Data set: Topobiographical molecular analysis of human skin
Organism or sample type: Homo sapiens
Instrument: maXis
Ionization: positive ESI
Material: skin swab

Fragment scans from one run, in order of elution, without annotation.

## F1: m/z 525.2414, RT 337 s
(107.0858 0.38) (109.1009 0.56) (123.0809 0.41) (163.0803 0.58) (199.1697 1.00) (205.1574 0.58) (208.1240 0.41) (211.1263 0.47) (232.9937 0.39) (428.2899 0.42) (477.3003 0.42) (506.3499 0.39) (509.3248 0.41) (523.3416 0.59)

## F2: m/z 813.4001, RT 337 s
(99.0475 0.49) (131.0851 0.69) (137.0596 0.44) (171.1160 0.71) (211.1158 0.51) (227.1298 0.49) (311.2002 0.64) (549.3080 0.55) (610.6906 0.45) (615.7075 0.55) (688.3596 0.55) (810.4091 0.45) (811.2969 0.71) (811.4307 1.00)

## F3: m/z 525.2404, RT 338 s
(107.0884 0.34) (121.0993 0.53) (137.0990 0.32) (181.1244 0.34) (193.1222 0.34) (199.1733 1.00) (203.8891 0.39) (211.1638 0.34) (382.7191 0.34) (395.1246 0.39) (471.3442 0.51) (491.3092 0.45) (509.3404 0.46) (522.3451 0.47)

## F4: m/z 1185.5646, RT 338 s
(117.0690 0.75) (237.1269 0.80) (261.1732 0.80) (325.1938 0.71) (765.3413 0.78) (885.3808 0.98) (886.3885 0.94) (945.4052 0.82) (946.4066 0.78) (1005.4283 0.92) (1006.4361 0.86) (1065.4570 1.00) (1103.4861 0.75) (1126.4939 0.78)

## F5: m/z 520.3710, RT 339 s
(104.1068 0.98) (105.0326 0.11) (117.0902 0.14) (124.9998 0.30) (163.0744 0.55) (164.0737 0.12) (166.0623 0.11) (184.0731 1.00) (185.0763 0.12) (207.0652 0.10) (221.1150 0.12) (309.2008 0.09) (502.3283 0.36) (503.3367 0.16)

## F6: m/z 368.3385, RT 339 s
(88.0754 0.08) (106.0861 0.29) (107.0854 0.06) (110.0707 0.06) (111.1182 0.07) (161.1019 0.06) (171.1018 0.06) (182.0970 0.06) (233.0391 0.06) (267.1951 0.07) (307.2613 0.80) (308.2702 0.11) (331.1712 0.07) (366.1405 1.00)

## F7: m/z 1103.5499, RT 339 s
(107.0463 0.44) (142.0858 0.48) (215.0996 0.48) (475.6705 0.48) (478.2777 0.54) (954.3875 0.48) (981.4292 0.61) (1043.4771 0.72) (1098.5266 0.59) (1099.4548 0.67) (1099.5404 0.54) (1100.4561 1.00) (1101.4473 0.78) (1101.5538 0.57)

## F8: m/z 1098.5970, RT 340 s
(155.0702 0.81) (160.1167 0.56) (173.0825 0.75) (195.1127 0.60) (206.0952 0.67) (217.1076 0.69) (261.1311 0.71) (336.0847 0.58) (337.1023 0.54) (437.2619 0.56) (477.2349 0.58) (512.4051 0.60) (739.3420 1.00) (1082.5245 0.56)

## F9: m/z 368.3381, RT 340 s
(106.0865 0.17) (151.0705 0.09) (183.0023 0.09) (195.1041 0.10) (200.1224 0.10) (249.1516 0.10) (268.1580 0.09) (278.2298 0.09) (281.2125 0.10) (307.2635 0.73) (308.2653 0.12) (308.3047 0.09) (365.1320 0.11) (366.1410 1.00)

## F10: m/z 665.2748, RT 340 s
(107.0870 0.14) (212.9415 0.08) (293.1560 0.08) (319.1658 0.09) (337.1042 0.44) (338.1111 0.21) (351.1207 1.00) (352.1259 0.24) (353.0969 0.10) (365.1380 0.10) (371.2237 0.08) (462.2249 0.08) (607.6478 0.09) (663.3491 0.11)

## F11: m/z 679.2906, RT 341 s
(157.0995 0.06) (234.1513 0.06) (239.0966 0.06) (337.1044 0.68) (338.1063 0.18) (339.1168 0.10) (351.1199 0.34) (352.1242 0.12) (365.1346 1.00) (365.2187 0.05) (366.1386 0.21) (366.3138 0.06) (586.7851 0.07) (677.3776 0.07)

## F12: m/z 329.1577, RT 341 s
(105.0326 0.42) (119.0509 0.19) (120.0532 0.07) (149.0592 1.00) (150.1348 0.06) (163.0745 0.60) (164.0764 0.15) (178.1691 0.06) (201.1644 0.06) (237.1821 0.08) (253.0077 0.07) (286.2762 0.07) (293.2170 0.09) (313.1481 0.07)

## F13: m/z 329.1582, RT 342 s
(91.0542 0.08) (96.0899 0.09) (105.0331 0.30) (119.0490 0.19) (135.1227 0.08) (147.0797 0.07) (149.0593 1.00) (155.1294 0.08) (163.0748 0.50) (164.0807 0.10) (186.0757 0.10) (268.2555 0.08) (300.2861 0.08) (307.1919 0.08)

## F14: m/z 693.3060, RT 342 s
(221.9858 0.06) (279.1756 0.06) (291.1305 0.05) (319.2251 0.05) (346.3306 0.07) (351.1201 0.43) (352.1215 0.23) (365.1349 1.00) (366.1364 0.16) (368.8828 0.05) (381.1069 0.05) (411.2537 0.05) (691.3527 0.07) (691.3904 0.08)

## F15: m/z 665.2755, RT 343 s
(124.0776 0.08) (147.0822 0.08) (273.0639 0.07) (321.2070 0.07) (337.1055 0.76) (337.1595 0.11) (338.1091 0.26) (351.1207 1.00) (352.1224 0.41) (353.1293 0.08) (365.1284 0.10) (604.3726 0.14) (663.3118 0.11) (663.3507 0.10)

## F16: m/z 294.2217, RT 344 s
(97.1041 0.29) (112.0356 0.31) (113.0420 0.32) (169.0250 0.28) (184.1282 0.28) (191.1463 0.28) (197.1270 0.37) (209.1577 0.43) (213.1707 0.37) (215.1813 0.28) (247.2097 0.37) (249.1799 0.31) (271.0307 0.28) (277.2170 1.00)

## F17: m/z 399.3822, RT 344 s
(296.2959 1.00) (297.2982 0.15)

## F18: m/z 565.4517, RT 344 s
(135.0858 0.05) (156.0744 0.06) (157.0995 0.04) (173.0997 0.04) (239.2380 0.04) (276.1543 0.04) (294.2045 1.00) (295.2082 0.16) (296.1970 0.06) (355.2416 0.04) (361.2399 0.04) (366.1957 0.04) (427.7561 0.05) (563.3506 0.12)

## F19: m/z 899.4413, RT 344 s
(121.1015 0.84) (145.0997 0.74) (169.1010 0.80) (296.2955 0.92) (316.1885 0.72) (337.2097 0.90) (479.2445 0.74) (539.2593 0.86) (599.2840 1.00) (659.3029 0.80) (736.7057 0.60) (819.3842 0.70) (819.4242 0.60) (896.4186 0.60)

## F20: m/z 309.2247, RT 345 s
(105.0337 0.04) (109.1007 0.04) (119.0887 0.05) (129.0744 0.04) (135.1135 0.04) (139.0685 0.04) (193.1221 1.00) (194.1267 0.18) (195.1277 0.08) (270.1410 0.04) (273.1867 0.05) (276.2037 0.04) (291.1979 0.06) (293.2090 0.11)

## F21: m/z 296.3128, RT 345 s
(96.0645 0.22) (105.0337 0.20) (112.0401 0.21) (137.1316 0.21) (173.1336 0.21) (219.2110 0.23) (221.1572 0.21) (221.2281 0.41) (255.2229 0.22) (257.2428 0.40) (271.0927 0.22) (279.2343 0.29) (284.1808 0.23) (294.2053 1.00)

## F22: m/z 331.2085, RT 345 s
(95.0888 0.04) (105.0335 0.13) (149.0594 1.00) (150.0631 0.18) (151.0924 0.04) (159.1194 0.04) (201.0459 0.05) (225.0832 0.04) (239.2378 0.06) (249.1044 0.04) (280.2996 0.04) (294.2087 0.06) (315.1848 0.04) (329.2454 0.05)

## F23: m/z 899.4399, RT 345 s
(91.0553 0.74) (116.0593 0.64) (117.0698 0.85) (122.0990 0.64) (139.0357 0.74) (149.0999 0.67) (159.0868 0.69) (193.1111 0.64) (208.1180 0.72) (209.1350 0.64) (221.1335 1.00) (287.1008 0.69) (479.2327 0.85) (515.3137 0.72)

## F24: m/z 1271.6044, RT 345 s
(193.1039 0.38) (195.1154 0.39) (469.2736 0.34) (529.2928 0.51) (649.3319 0.34) (971.4133 0.35) (1091.4634 0.76) (1092.4839 0.78) (1151.4888 1.00) (1152.5116 0.45) (1153.5090 0.39) (1211.4983 0.63) (1212.5226 0.43) (1267.5830 0.48)

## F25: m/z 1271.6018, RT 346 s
(192.0957 0.61) (791.3727 0.61) (911.4174 0.65) (912.4238 0.65) (1031.4541 0.51) (1032.4268 0.55) (1091.4672 0.89) (1092.4596 1.00) (1151.5071 0.61) (1153.4949 0.51) (1211.4855 0.84) (1212.5181 0.56) (1267.5647 0.77) (1268.5691 0.69)

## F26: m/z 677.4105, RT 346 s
(135.1181 0.05) (203.1034 0.06) (255.1118 0.06) (333.1947 0.07) (337.1026 0.47) (338.1068 0.24) (343.1602 0.07) (365.1363 1.00) (366.1389 0.21) (515.3174 0.08) (539.2838 0.05) (581.3408 0.06) (675.4349 0.07) (677.4164 0.08)

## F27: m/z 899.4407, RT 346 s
(123.0477 0.75) (129.0699 0.59) (135.1135 0.59) (147.0821 0.66) (167.0867 0.59) (169.0983 0.61) (193.1028 0.73) (211.1500 0.68) (277.1628 0.68) (277.1932 1.00) (337.1059 0.64) (479.2396 0.80) (513.5623 0.61) (897.4703 0.68)

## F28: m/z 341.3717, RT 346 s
(105.0322 0.39) (105.0725 0.07) (106.0358 0.09) (155.9875 0.07) (163.0755 1.00) (164.0782 0.10) (184.1309 0.07) (293.7520 0.07) (296.2943 0.12) (297.2986 0.08) (301.1758 0.07) (309.2444 0.08) (332.1741 0.08) (339.1105 0.10)

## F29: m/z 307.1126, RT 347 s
(105.0324 0.11) (125.0968 0.11) (147.1158 0.07) (153.0918 0.18) (163.0739 0.64) (165.0899 0.18) (175.1151 0.09) (245.1874 0.15) (247.2032 0.09) (263.2001 0.19) (289.1849 0.08) (291.1223 0.07) (291.1970 1.00) (292.1982 0.12)

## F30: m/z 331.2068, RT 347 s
(105.0329 0.42) (119.0816 0.06) (143.9308 0.05) (149.0596 1.00) (149.1315 0.05) (150.0640 0.09) (164.0856 0.05) (166.1268 0.06) (275.1176 0.05) (289.1501 0.05) (295.2269 0.07) (300.1620 0.06) (313.2358 0.05) (329.1996 0.05)

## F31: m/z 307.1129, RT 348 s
(105.0351 0.29) (107.0874 0.12) (109.1028 0.13) (145.0995 0.14) (153.0926 0.24) (163.0758 1.00) (179.1024 0.23) (230.1011 0.12) (245.1860 0.20) (263.2006 0.14) (273.1795 0.21) (291.1954 0.91) (292.1986 0.17) (305.2031 0.12)

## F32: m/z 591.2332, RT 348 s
(105.0341 0.09) (121.1013 0.05) (123.0388 0.08) (154.9190 0.06) (163.0780 0.09) (187.1144 0.07) (253.1466 0.07) (307.0937 1.00) (308.0975 0.29) (309.0959 0.11) (309.1866 0.07) (333.1675 0.06) (337.1065 0.09) (474.7946 0.07)

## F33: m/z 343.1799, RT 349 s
(104.9929 0.09) (105.0336 0.65) (106.0502 0.19) (106.0906 0.10) (119.0838 0.10) (163.0747 1.00) (164.0802 0.16) (195.9812 0.12) (202.1749 0.09) (283.2610 0.15) (298.2773 0.10) (322.7621 0.09) (327.0804 0.13) (341.3488 0.29)

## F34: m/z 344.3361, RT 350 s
(105.0337 0.89) (106.0373 0.17) (106.0857 0.10) (109.1028 0.12) (163.0760 1.00) (164.0766 0.42) (217.1952 0.09) (256.1384 0.09) (257.1704 0.09) (283.2627 0.93) (284.2637 0.16) (297.1007 0.10) (302.2150 0.09) (303.8441 0.09)

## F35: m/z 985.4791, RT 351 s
(155.0834 0.64) (189.0627 0.51) (199.1530 0.53) (207.1067 0.68) (232.1292 0.58) (265.1448 0.57) (303.2118 1.00) (363.2313 0.62) (364.2303 0.96) (445.2301 0.57) (565.2757 0.55) (626.3093 0.66) (671.4471 0.83) (982.4808 0.77)

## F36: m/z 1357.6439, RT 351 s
(436.2758 0.55) (616.3381 0.45) (735.3907 0.48) (1057.4672 0.46) (1058.4706 0.48) (1119.4843 0.43) (1177.4973 0.93) (1178.5133 0.58) (1237.5256 0.86) (1238.5200 0.70) (1297.5549 1.00) (1298.5492 0.60) (1299.5573 0.48) (1353.6171 0.46)

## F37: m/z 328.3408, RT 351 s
(113.1307 0.05) (135.1168 0.07) (149.0557 0.16) (241.1173 0.06) (260.1826 0.06) (263.2092 0.05) (279.0094 0.06) (280.2985 0.21) (285.2795 0.09) (292.2969 0.16) (295.2039 0.06) (301.0911 0.06) (310.3100 1.00) (311.3123 0.38)

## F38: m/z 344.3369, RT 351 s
(88.0786 0.04) (99.0830 0.04) (105.0341 0.27) (106.0330 0.04) (106.0862 0.07) (109.1069 0.04) (148.0868 0.04) (163.0755 1.00) (164.0791 0.27) (187.0669 0.05) (283.2621 0.18) (284.2600 0.06) (285.2307 0.04) (342.3166 0.05)

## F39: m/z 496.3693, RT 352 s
(104.1085 0.54) (117.0918 0.19) (125.0018 0.35) (184.0725 1.00) (186.0865 0.17) (209.0483 0.17) (249.1012 0.19) (261.1118 0.18) (313.2780 0.17) (337.1037 0.19) (347.1895 0.22) (357.1625 0.17) (478.3295 0.26) (493.3307 0.21)

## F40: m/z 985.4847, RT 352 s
(133.1057 0.62) (143.0862 0.47) (183.1194 0.59) (186.1317 0.67) (213.1277 1.00) (303.2065 0.48) (363.2303 0.70) (565.2799 0.50) (685.3192 0.47) (689.2769 0.48) (745.3415 0.71) (862.2284 0.44) (981.4721 0.48) (982.4870 0.45)

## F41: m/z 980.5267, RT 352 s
(169.0972 0.50) (192.0944 0.40) (207.1216 0.44) (219.1275 0.51) (229.1159 0.40) (237.1604 0.40) (246.1384 0.46) (423.2509 0.50) (543.2967 0.44) (685.3232 0.44) (843.4028 0.44) (903.4223 1.00) (904.4482 0.41) (974.6889 0.41)

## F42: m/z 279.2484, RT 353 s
(95.0858 1.00) (105.0703 0.70) (109.1021 0.80) (119.0845 0.42) (121.1013 0.77) (123.1165 0.90) (131.0840 0.56) (135.1148 0.55) (137.1332 0.74) (151.1478 0.43) (173.1315 0.55) (195.1377 0.62) (209.1503 0.50) (223.1714 0.79)

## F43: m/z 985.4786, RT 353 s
(105.0710 0.81) (117.0711 0.50) (129.0698 0.75) (131.0864 0.79) (141.0685 0.88) (363.2346 1.00) (388.9673 0.50) (565.2751 0.60) (625.3033 0.54) (671.4370 0.69) (745.3525 0.62) (775.7891 0.58) (904.4254 0.52) (982.4365 0.67)

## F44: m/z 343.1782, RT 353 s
(105.0133 0.05) (105.0341 0.72) (106.0380 0.10) (138.0994 0.07) (151.1485 0.07) (163.0752 1.00) (164.0780 0.15) (209.1201 0.06) (283.2633 0.10) (296.2993 0.06) (305.1843 0.06) (313.1126 0.06) (341.2187 0.10) (341.3519 0.06)

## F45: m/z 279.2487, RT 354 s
(95.0857 1.00) (109.1012 0.45) (121.1000 0.25) (123.1162 0.43) (137.1335 0.43) (149.1325 0.26) (167.1068 0.32) (173.1326 0.42) (177.1289 0.33) (187.1497 0.25) (195.1377 0.45) (209.1516 0.39) (223.1693 0.30) (261.2232 0.42)

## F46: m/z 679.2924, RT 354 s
(317.1838 0.03) (335.1900 0.05) (337.1043 1.00) (337.1995 0.03) (338.1079 0.22) (365.1364 0.74) (366.1397 0.22) (367.1437 0.04) (677.3439 0.11)

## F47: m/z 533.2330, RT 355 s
(105.0333 0.15) (163.0754 0.14) (179.0017 0.03) (362.1285 1.00) (363.1314 0.12) (399.1115 0.05) (503.1389 0.25) (504.1396 0.08) (505.1460 0.03)

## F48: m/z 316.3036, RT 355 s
(100.8762 0.08) (105.0342 0.63) (106.0860 1.00) (107.0868 0.08) (149.0608 0.86) (150.0659 0.09) (215.0208 0.09) (225.2204 0.08) (227.1760 0.08) (255.2332 0.35) (256.2376 0.11) (257.2343 0.09) (299.0711 0.08) (314.3465 0.11)

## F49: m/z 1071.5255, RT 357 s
(117.0705 0.70) (145.0999 0.96) (329.2316 0.86) (389.2557 0.82) (449.2557 0.72) (513.2647 0.62) (570.3029 0.64) (712.3213 0.62) (771.3517 1.00) (832.3835 0.70) (951.3931 0.64) (990.4718 0.98) (1067.5115 0.64) (1068.5107 0.96)

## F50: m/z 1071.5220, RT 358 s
(91.0553 0.52) (117.0660 0.44) (195.1138 0.51) (210.1411 0.52) (217.0957 0.44) (329.2218 0.60) (390.2508 0.47) (599.2665 0.47) (667.3433 0.48) (711.3328 0.48) (771.3608 0.59) (831.3860 1.00) (891.3834 0.75) (1068.4982 0.72)

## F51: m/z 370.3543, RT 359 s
(106.0873 0.31) (163.0762 0.33) (165.0932 0.25) (183.1360 0.39) (252.2397 0.32) (284.1440 0.35) (309.2762 1.00) (310.2826 0.28) (338.1982 0.23) (340.0985 0.23) (353.2691 0.56) (356.2727 0.22) (368.1500 0.28) (368.2988 0.21)

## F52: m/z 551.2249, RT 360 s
(105.0334 0.36) (106.0381 0.04) (149.0602 1.00) (150.0619 0.07) (163.0747 0.04) (193.0859 0.63) (194.0895 0.10) (337.1022 0.03) (341.1022 0.10) (342.1057 0.05) (385.1344 0.07)

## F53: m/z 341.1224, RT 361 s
(105.0332 0.57) (107.0853 0.06) (121.1038 0.06) (133.1080 0.06) (135.1135 0.06) (163.0755 1.00) (164.0791 0.08) (263.2135 0.06) (275.1638 0.06) (283.1762 0.06) (288.0583 0.07) (288.2001 0.06) (319.2109 0.06) (339.1090 0.12)

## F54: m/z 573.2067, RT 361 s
(135.1088 0.31) (139.0403 0.32) (149.0227 0.32) (149.0573 0.79) (191.1405 0.46) (311.2278 0.31) (327.1381 0.36) (337.1017 0.61) (343.1103 0.31) (365.1379 1.00) (385.0935 0.81) (409.2424 0.50) (535.3700 0.38) (538.3447 0.38)

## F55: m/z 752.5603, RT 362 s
(107.0839 0.37) (109.1007 0.34) (169.1023 0.36) (233.1838 0.53) (234.1966 0.81) (277.2222 0.53) (321.2371 0.37) (365.1290 0.36) (386.8175 0.34) (427.2952 0.42) (542.2192 0.41) (735.4857 1.00) (736.4951 0.86) (749.2778 0.38)

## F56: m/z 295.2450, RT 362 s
(99.0816 0.13) (105.0703 0.13) (107.0864 0.21) (121.1029 0.14) (127.1122 0.14) (133.1067 0.14) (135.1171 0.27) (141.0909 0.14) (149.1318 0.22) (179.1444 1.00) (180.1468 0.21) (235.1654 0.20) (277.2170 0.53) (278.2176 0.43)

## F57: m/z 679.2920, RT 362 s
(257.1154 0.08) (319.1937 0.11) (333.1795 0.07) (336.2178 0.07) (337.1031 0.31) (337.2035 0.07) (338.1079 0.09) (338.2065 0.07) (339.1090 0.06) (365.1350 1.00) (366.1376 0.20) (367.1440 0.10) (676.3235 0.12) (677.3324 0.10)

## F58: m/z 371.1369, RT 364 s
(105.0335 0.81) (106.0373 0.17) (163.0764 1.00) (164.0788 0.18) (209.0229 0.07) (235.0063 0.05) (237.0032 0.06) (253.0049 0.07) (284.2682 0.05) (293.0321 0.09) (309.0941 0.06) (311.0517 0.05) (368.1390 0.06) (369.1497 0.05)

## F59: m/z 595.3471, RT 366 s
(105.0330 0.29) (111.0442 0.48) (177.0907 1.00) (178.0940 0.19) (201.1113 0.17) (273.1699 0.44) (274.1690 0.12) (377.1965 0.68) (378.2005 0.26) (401.2151 0.49) (402.2173 0.26) (424.2266 0.13) (473.2739 0.25) (577.2952 0.21)

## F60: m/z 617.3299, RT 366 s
(105.0341 0.47) (179.0750 0.40) (227.1326 0.35) (233.0692 0.36) (274.1784 0.32) (285.0125 0.36) (321.1104 0.34) (377.2386 0.35) (420.2474 0.34) (438.3590 1.00) (439.2260 0.58) (439.3674 0.53) (445.2425 0.34) (456.3600 0.58)
